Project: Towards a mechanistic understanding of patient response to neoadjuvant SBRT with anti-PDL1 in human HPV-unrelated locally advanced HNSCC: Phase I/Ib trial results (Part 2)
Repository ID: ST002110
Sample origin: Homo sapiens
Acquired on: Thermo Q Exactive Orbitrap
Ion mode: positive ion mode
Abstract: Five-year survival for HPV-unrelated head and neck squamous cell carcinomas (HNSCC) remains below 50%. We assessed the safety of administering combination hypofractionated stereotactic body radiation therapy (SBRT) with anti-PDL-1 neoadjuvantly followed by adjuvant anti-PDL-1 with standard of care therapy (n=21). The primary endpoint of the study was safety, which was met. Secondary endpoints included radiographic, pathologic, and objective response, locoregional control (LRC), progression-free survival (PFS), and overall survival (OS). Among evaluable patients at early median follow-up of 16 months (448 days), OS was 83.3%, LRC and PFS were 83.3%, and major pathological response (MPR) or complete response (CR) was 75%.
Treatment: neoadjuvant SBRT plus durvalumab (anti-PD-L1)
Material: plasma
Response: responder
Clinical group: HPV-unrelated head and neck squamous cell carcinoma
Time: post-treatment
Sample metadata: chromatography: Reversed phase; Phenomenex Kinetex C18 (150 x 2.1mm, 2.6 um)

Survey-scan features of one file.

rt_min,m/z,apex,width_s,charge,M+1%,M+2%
0.87,133.032,1.6e5,2,-,-,-
0.87,229.154,1.3e5,3,-,-,-
0.87,127.075,7.1e4,26,-,-,-
0.87,175.985,5.8e4,9,-,-,-
0.87,340.021,4.8e4,7,-,-,-
0.87,101.010,4.3e4,15,-,-,-
0.87,235.169,4.0e4,8,-,-,-
0.87,153.936,3.9e4,3,-,-,-
0.87,229.012,1.6e5,2,-,-,-
0.87,202.118,1.3e5,2,-,-,-
0.87,147.044,8.5e4,3,-,-,-
0.87,186.993,8.0e4,11,-,-,-
0.87,192.069,7.6e4,2,-,-,-
0.87,231.007,7.5e4,2,-,-,-
0.87,283.262,7.0e4,19,-,-,-
0.87,193.034,6.0e4,6,-,-,-
0.87,160.097,5.1e4,6,-,-,-
0.87,126.055,4.9e4,6,-,-,-
0.87,104.053,4.2e4,2,-,-,-
0.88,165.055,4.0e5,3,1,8,-
0.88,210.061,2.8e5,5,-,-,-
0.88,114.055,2.3e5,8,-,-,-
0.88,116.107,2.0e5,7,-,-,-
0.88,96.044,1.7e5,3,-,-,-
0.88,123.044,1.5e5,6,-,-,-
0.88,187.985,9.6e4,4,-,-,-
0.88,406.030,7.5e4,9,-,-,-
0.88,143.070,5.7e4,55,-,-,-
0.88,202.029,4.9e4,2,-,-,-
0.88,130.123,4.5e4,7,-,-,-
0.88,241.215,3.2e4,3,-,-,-
0.88,130.978,1.1e5,8,-,-,-
0.88,691.011,5.7e4,24,-,-,-
0.88,289.981,5.5e4,13,-,-,-
0.88,228.232,4.6e4,14,-,-,-
0.88,155.070,4.5e4,4,-,-,-
0.88,174.034,4.4e4,2,-,-,-
0.88,363.997,4.0e4,5,-,-,-
0.88,117.066,4.0e4,6,-,-,-
0.89,698.025,8.9e4,13,-,-,-
0.89,113.060,7.0e4,55,-,-,-
0.89,692.018,5.5e4,15,-,-,-
0.89,169.086,4.5e4,6,-,-,-
0.90,302.019,3.9e5,26,-,-,-
0.90,695.017,3.6e5,6,1,28,13
0.90,217.107,2.0e5,60,-,-,-
0.90,343.016,1.4e5,13,-,-,-
0.90,694.019,1.4e5,15,-,-,-
0.90,112.520,1.3e5,5,-,-,-
0.90,310.022,9.3e4,11,-,-,-
0.90,708.038,8.3e4,20,-,-,-
0.90,173.081,5.3e4,58,-,-,-
0.90,355.043,5.1e4,4,-,-,-
0.90,252.943,5.0e4,43,-,-,-
0.90,188.070,5.0e4,5,-,-,-
0.90,169.097,4.8e4,7,-,-,-
0.90,180.990,4.3e4,4,-,-,-
0.90,329.004,3.8e4,3,-,-,-
0.90,125.060,3.6e4,2,-,-,-
0.90,290.978,5.2e4,3,-,-,-
0.90,335.018,4.7e4,4,-,-,-
0.90,127.039,4.7e4,3,-,-,-
0.90,140.082,4.2e4,11,-,-,-
0.91,303.921,4.3e4,3,-,-,-
0.91,716.023,3.5e4,4,-,-,-
0.92,176.055,5.1e4,28,-,-,-
0.92,275.959,3.0e4,2,-,-,-
0.92,86.060,2.8e5,51,-,-,-
0.93,79.018,6.9e4,45,-,-,-
0.93,183.101,4.4e4,10,-,-,-
0.93,365.995,3.4e4,7,-,-,-
0.93,300.024,2.7e4,4,-,-,-
0.93,175.012,3.7e5,20,-,-,-
0.93,363.036,3.1e5,23,-,-,-
0.93,699.021,9.9e4,9,-,-,-
0.93,214.003,8.3e4,13,-,-,-
0.93,255.232,7.5e4,53,-,-,-
0.93,434.991,5.4e4,12,-,-,-
0.93,138.980,5.3e4,50,-,-,-
0.93,219.976,4.9e4,5,-,-,-
0.93,358.996,4.9e4,4,-,-,-
0.93,109.101,4.9e4,55,-,-,-
0.93,213.941,4.7e4,8,-,-,-
0.93,115.954,4.2e4,6,-,-,-
0.93,137.964,4.0e4,2,-,-,-
0.93,171.959,3.6e4,3,-,-,-
0.93,227.200,3.3e4,3,-,-,-
0.94,119.049,4.4e4,3,-,-,-
0.95,348.013,1.5e5,28,-,-,-
0.95,305.018,7.2e4,43,-,-,-
0.95,477.104,9.7e4,10,-,-,-
0.95,244.497,4.5e4,3,-,-,-
0.95,139.018,3.6e4,6,-,-,-
0.95,83.085,3.6e4,8,-,-,-
0.95,69.994,3.2e4,2,-,-,-
0.95,139.112,3.0e4,3,-,-,-
0.96,175.511,2.7e5,19,-,-,-
0.96,157.994,4.4e4,3,-,-,-
0.96,143.107,3.2e4,4,-,-,-
0.96,370.024,1.4e5,40,-,-,-
0.96,336.019,5.1e4,5,-,-,-
0.96,169.086,4.3e4,5,-,-,-
0.96,493.995,3.2e4,4,-,-,-
0.98,175.031,4.0e4,2,-,-,-
0.98,121.023,4.0e4,3,-,-,-
0.98,124.977,3.6e4,2,-,-,-
0.98,235.169,3.0e4,5,-,-,-
0.98,290.977,4.0e4,2,-,-,-
0.99,234.027,4.0e4,8,-,-,-
0.99,354.284,3.4e4,3,-,-,-
0.99,241.215,2.9e4,2,-,-,-
1.00,138.480,4.8e4,49,-,-,-
1.00,490.958,4.5e4,27,-,-,-
1.00,137.964,3.6e4,4,-,-,-
1.00,365.995,3.0e4,2,-,-,-
1.00,716.022,3.0e4,3,-,-,-
1.01,101.509,1.4e5,53,-,-,-
1.01,101.012,7.7e4,10,-,-,-
1.01,244.997,4.3e4,5,-,-,-
1.01,100.014,1.6e5,52,-,-,-
1.01,351.019,1.4e5,3,-,-,-
1.01,196.024,3.7e4,3,-,-,-
1.01,117.066,3.6e4,4,-,-,-
1.02,99.080,3.4e4,8,-,-,-
1.02,211.169,3.0e4,4,-,-,-
1.02,163.075,3.9e4,5,-,-,-
1.02,227.200,3.4e4,4,-,-,-
1.02,143.930,3.3e4,2,-,-,-
1.03,120.102,6.5e4,23,-,-,-
1.03,73.065,4.9e4,8,-,-,-
1.03,324.001,3.6e4,4,-,-,-
1.03,155.070,3.5e4,7,-,-,-
1.04,87.044,4.7e4,54,-,-,-
1.04,130.123,3.9e4,11,-,-,-
1.04,124.097,3.0e4,2,-,-,-
1.04,85.065,6.8e4,56,-,-,-
1.04,127.039,4.0e4,44,-,-,-
1.04,187.931,2.9e4,2,-,-,-
1.05,194.117,8.6e4,7,-,-,-
1.05,235.025,5.5e4,6,-,-,-
1.05,242.009,4.8e4,4,-,-,-
1.05,102.508,4.6e4,31,-,-,-
1.05,698.024,4.2e4,3,-,-,-
1.05,143.107,4.0e4,6,-,-,-
1.05,352.045,3.5e4,3,-,-,-
1.05,389.972,3.4e4,5,-,-,-
1.05,241.216,3.4e4,4,-,-,-
1.05,153.127,3.1e4,5,-,-,-
1.05,157.994,4.8e4,4,-,-,-
1.05,187.126,4.2e4,48,-,-,-
1.05,160.097,4.1e4,18,-,-,-
1.05,358.996,3.3e4,3,-,-,-
1.06,162.149,9.4e4,13,-,-,-
1.06,127.123,7.4e4,13,-,-,-
1.06,174.112,3.9e4,6,-,-,-
1.06,128.107,5.7e4,25,-,-,-
1.06,154.050,5.5e4,9,-,-,-
1.06,139.087,4.8e4,13,-,-,-
1.06,97.040,3.5e4,3,-,-,-
1.06,168.123,3.5e4,3,-,-,-
1.06,214.938,3.4e4,10,-,-,-
1.06,326.937,3.4e4,4,-,-,-
1.07,198.052,6.2e4,7,-,-,-
1.07,235.169,2.7e4,2,-,-,-
1.07,79.042,3.7e5,22,-,-,-
1.07,244.497,3.6e4,4,-,-,-
1.09,153.066,3.0e5,11,-,-,-
1.09,218.138,4.0e5,5,1,11,-
1.09,181.026,1.8e5,9,-,-,-
1.09,244.997,4.0e4,4,-,-,-
1.09,391.986,3.3e4,4,-,-,-
1.09,88.004,2.9e4,2,-,-,-
1.09,156.102,2.9e4,2,-,-,-
1.10,124.978,4.5e4,42,-,-,-
1.10,468.964,3.8e4,3,-,-,-
1.10,372.994,3.6e4,4,-,-,-
1.10,187.981,3.1e4,3,-,-,-
1.10,285.909,3.0e4,2,-,-,-
1.11,112.520,1.8e5,12,-,-,-
1.11,489.958,1.6e5,35,-,-,-
1.11,351.019,1.4e5,2,-,-,-
1.11,201.008,1.3e5,17,-,-,-
1.11,493.965,8.4e4,22,-,-,-
1.11,83.068,7.8e4,22,-,-,-
1.11,142.123,6.0e4,23,-,-,-
1.11,70.492,5.0e4,10,-,-,-
1.11,132.048,4.0e4,9,-,-,-
1.11,173.117,3.4e4,3,-,-,-
1.11,359.007,3.4e4,3,-,-,-
1.12,492.967,7.2e4,32,-,-,-
1.12,447.992,3.4e4,3,-,-,-
1.13,167.056,4.9e4,16,-,-,-
1.13,242.034,5.4e4,17,-,-,-
1.14,176.953,4.0e5,48,-,-,-
1.14,237.954,1.7e5,51,-,-,-
1.14,369.024,1.4e5,39,-,-,-
1.14,355.024,1.1e5,42,-,-,-
1.14,144.138,1.0e5,22,-,-,-
1.14,141.102,7.0e4,15,-,-,-
1.14,98.096,5.1e4,18,-,-,-
1.14,171.959,4.9e4,45,-,-,-
1.14,92.071,4.8e4,14,-,-,-
1.14,176.128,4.8e4,11,-,-,-
1.14,190.050,4.6e4,16,-,-,-
1.14,125.096,4.3e4,19,-,-,-
1.14,185.128,4.0e4,10,-,-,-
1.14,126.091,3.8e4,14,-,-,-
1.14,289.981,3.7e4,4,-,-,-
1.14,127.087,3.7e4,16,-,-,-
1.14,716.022,3.7e4,5,-,-,-
1.14,494.963,3.7e4,6,-,-,-
1.14,519.958,3.5e4,4,-,-,-
1.14,237.020,3.5e4,2,-,-,-
1.14,352.045,3.3e4,2,-,-,-
1.14,228.232,3.1e4,3,-,-,-
1.14,236.947,2.8e4,2,-,-,-
1.14,154.967,2.3e5,52,-,-,-
1.14,125.107,1.8e5,23,-,-,-
1.14,145.134,1.0e5,21,-,-,-
1.14,103.095,9.8e4,23,-,-,-
1.14,393.001,7.7e4,22,-,-,-
1.14,129.102,6.0e4,13,-,-,-
1.14,355.043,5.2e4,25,-,-,-
1.14,158.117,5.2e4,21,-,-,-
1.14,229.011,4.9e4,15,-,-,-
1.14,520.956,4.8e4,18,-,-,-
1.14,97.991,4.8e4,38,-,-,-
1.14,483.981,4.7e4,16,-,-,-
1.14,128.071,4.6e4,35,-,-,-
1.14,133.530,4.6e4,7,-,-,-
1.14,509.990,4.3e4,13,-,-,-
1.14,157.097,4.2e4,6,-,-,-
1.14,301.141,3.3e4,2,-,-,-
1.14,208.039,3.2e4,2,-,-,-
1.15,484.979,6.0e4,37,-,-,-
1.15,202.996,3.7e4,8,-,-,-
1.15,168.123,3.3e4,4,-,-,-
1.15,185.115,3.0e4,2,-,-,-
1.16,87.092,2.3e5,43,-,-,-
1.16,133.930,1.6e5,52,-,-,-
1.16,81.053,1.5e5,24,-,-,-
1.16,397.071,6.5e4,24,-,-,-
1.16,172.152,4.0e4,12,-,-,-
1.16,223.096,3.8e4,3,-,-,-
1.16,124.097,3.9e4,5,-,-,-
1.16,138.055,2.8e4,2,-,-,-
1.17,351.019,1.4e5,12,-,-,-
1.17,118.028,4.1e4,9,-,-,-
1.17,99.080,4.0e4,7,-,-,-
1.17,112.076,3.5e4,2,-,-,-
1.17,187.981,3.2e4,3,-,-,-
1.17,107.019,3.2e4,6,-,-,-
1.17,83.085,3.1e4,4,-,-,-
1.17,104.107,3.8e5,15,-,-,-
1.17,143.118,1.1e5,13,-,-,-
1.17,128.118,6.1e4,34,-,-,-
1.17,96.515,5.0e4,33,-,-,-
1.17,354.284,3.8e4,11,-,-,-
1.17,130.123,3.6e4,4,-,-,-
1.17,494.963,3.4e4,3,-,-,-
1.17,118.065,3.1e4,7,-,-,-
1.18,127.075,5.6e4,8,-,-,-
1.18,143.107,3.5e4,5,-,-,-
1.18,139.018,4.2e4,24,-,-,-
1.19,660.082,4.2e4,2,-,-,-
1.19,468.964,3.6e4,13,-,-,-
1.19,97.040,3.3e4,2,-,-,-
1.19,92.503,2.9e4,2,-,-,-
1.20,100.513,2.6e5,50,-,-,-
1.20,213.941,3.9e4,6,-,-,-
1.20,210.009,3.2e4,6,-,-,-
1.20,249.943,3.0e4,3,-,-,-
1.20,99.014,5.6e4,9,-,-,-
1.20,185.115,3.1e4,4,-,-,-
1.21,224.076,6.1e4,7,-,-,-
1.21,338.016,5.7e4,51,-,-,-
1.21,120.965,4.1e4,31,-,-,-
1.21,263.087,3.8e4,3,-,-,-
1.22,112.520,1.6e5,19,-,-,-
1.22,153.127,3.5e4,8,-,-,-
1.23,122.547,7.6e4,3,-,-,-
1.24,120.024,3.1e5,44,-,-,-
1.24,133.975,2.2e5,50,-,-,-
1.24,378.040,1.2e5,40,-,-,-
1.24,109.022,7.0e4,19,-,-,-
1.24,250.941,6.1e4,33,-,-,-
1.24,336.018,5.9e4,34,-,-,-
1.24,157.974,5.0e4,30,-,-,-
1.24,199.180,3.8e4,2,-,-,-
1.24,289.980,3.3e4,7,-,-,-
1.24,133.097,3.1e4,3,-,-,-
1.24,223.096,3.0e4,3,-,-,-
1.24,488.960,1.0e5,37,-,-,-
1.24,335.018,6.0e4,38,-,-,-
1.24,252.071,5.2e4,12,-,-,-
1.24,166.004,3.9e4,12,-,-,-
1.24,237.020,3.8e4,6,-,-,-
1.24,160.986,3.4e4,2,-,-,-
1.24,301.141,3.4e4,4,-,-,-
1.24,101.096,2.9e4,3,-,-,-
1.24,209.154,2.8e4,5,-,-,-
1.24,208.039,2.6e4,4,-,-,-
1.25,176.010,3.4e4,3,-,-,-
1.25,173.984,3.1e4,4,-,-,-
1.26,155.993,4.9e4,16,-,-,-
1.26,91.050,3.7e4,3,-,-,-
1.26,113.518,2.9e4,2,-,-,-
1.26,124.039,2.7e4,4,-,-,-
1.27,75.055,2.5e5,42,-,-,-
1.27,126.103,1.2e5,21,-,-,-
1.27,103.087,7.3e4,31,-,-,-
1.27,119.014,4.0e4,2,-,-,-
1.27,227.200,3.1e4,7,-,-,-
1.27,125.964,6.1e4,55,-,-,-
1.28,109.515,1.5e5,53,-,-,-
1.28,73.065,3.6e4,22,-,-,-
1.28,108.517,3.7e5,51,-,-,-
1.29,100.039,7.1e4,49,-,-,-
1.29,140.082,6.2e4,20,-,-,-
1.29,70.029,5.9e4,12,-,-,-
1.29,111.092,5.6e4,39,-,-,-
1.29,127.075,5.5e4,3,-,-,-
1.29,171.138,3.5e4,5,-,-,-
1.29,157.122,2.8e4,5,-,-,-
1.29,144.043,2.8e4,2,-,-,-
1.29,169.997,2.5e4,3,-,-,-
1.30,486.960,5.0e4,40,-,-,-
1.30,212.944,4.5e4,14,-,-,-
1.30,389.988,4.1e4,2,-,-,-
1.30,88.004,4.1e4,12,-,-,-
1.30,192.967,3.5e4,6,-,-,-
1.30,132.048,3.3e4,6,-,-,-
1.30,94.065,2.7e4,2,-,-,-
1.31,179.093,4.8e4,10,-,-,-
1.32,176.013,1.4e5,41,-,-,-
1.32,102.013,1.0e5,46,-,-,-
1.32,101.012,7.0e4,16,-,-,-
1.32,119.957,6.7e4,50,-,-,-
1.32,99.014,6.5e4,5,-,-,-
1.32,249.943,3.9e4,21,-,-,-
1.32,236.947,3.9e4,7,-,-,-
1.32,166.004,3.4e4,1,-,-,-
1.33,118.967,2.2e5,53,-,-,-
1.33,119.081,8.2e4,17,-,-,-
1.33,116.524,5.8e4,25,-,-,-
1.33,124.097,5.2e4,26,-,-,-
1.33,142.967,5.1e4,53,-,-,-
1.33,352.045,4.1e4,15,-,-,-
1.33,172.152,3.8e4,15,-,-,-
1.33,187.981,3.8e4,5,-,-,-
1.33,195.962,3.6e4,9,-,-,-
1.33,142.098,3.6e4,4,-,-,-
1.34,130.008,3.0e5,47,-,-,-
1.34,148.018,1.9e5,44,-,-,-
1.34,193.965,1.2e5,31,-,-,-
1.34,135.970,9.9e4,49,-,-,-
1.34,388.046,8.0e4,34,-,-,-
1.34,140.962,7.6e4,46,-,-,-
1.34,99.055,7.2e4,52,-,-,-
1.34,117.066,5.6e4,29,-,-,-
1.34,445.969,4.8e4,35,-,-,-
1.34,237.945,4.5e4,28,-,-,-
1.34,102.066,4.3e4,46,-,-,-
1.34,144.024,3.3e4,3,-,-,-
1.34,139.112,3.3e4,2,-,-,-
1.34,123.080,2.9e4,8,-,-,-
1.34,142.991,2.1e5,62,-,-,-
1.34,163.965,1.5e5,52,-,-,-
1.34,199.999,1.4e5,45,-,-,-
1.34,158.972,8.7e4,44,-,-,-
1.34,132.035,8.3e4,8,-,-,-
1.34,194.975,6.3e4,13,-,-,-
1.34,509.990,4.4e4,8,-,-,-
1.34,175.985,3.6e4,23,-,-,-
1.34,86.084,3.6e4,17,-,-,-
1.34,136.062,3.6e4,7,-,-,-
1.34,520.956,3.5e4,4,-,-,-
1.34,118.527,3.4e4,2,-,-,-
1.34,173.977,3.2e4,3,-,-,-
1.34,291.890,2.9e4,7,-,-,-
1.34,160.097,2.8e4,4,-,-,-
1.34,353.045,2.6e4,3,-,-,-
1.35,132.531,3.1e5,5,-,-,-
1.35,290.977,4.2e4,20,-,-,-
1.35,193.999,3.6e4,12,-,-,-
1.35,213.185,2.9e4,6,-,-,-
1.35,99.014,6.9e4,2,-,-,-
1.36,359.007,5.6e4,19,-,-,-
1.36,173.984,4.2e4,11,-,-,-
1.36,153.938,4.1e4,6,-,-,-
1.36,339.011,3.8e4,9,-,-,-
1.36,187.931,3.3e4,10,-,-,-
1.36,114.964,3.3e4,2,-,-,-
1.36,315.929,2.9e4,4,-,-,-
1.36,296.105,2.6e4,2,-,-,-
1.37,128.019,5.7e4,46,-,-,-
1.37,100.087,5.7e4,28,-,-,-
1.37,143.931,3.5e4,9,-,-,-
1.37,138.055,3.1e4,4,-,-,-
1.38,78.999,6.9e4,54,-,-,-
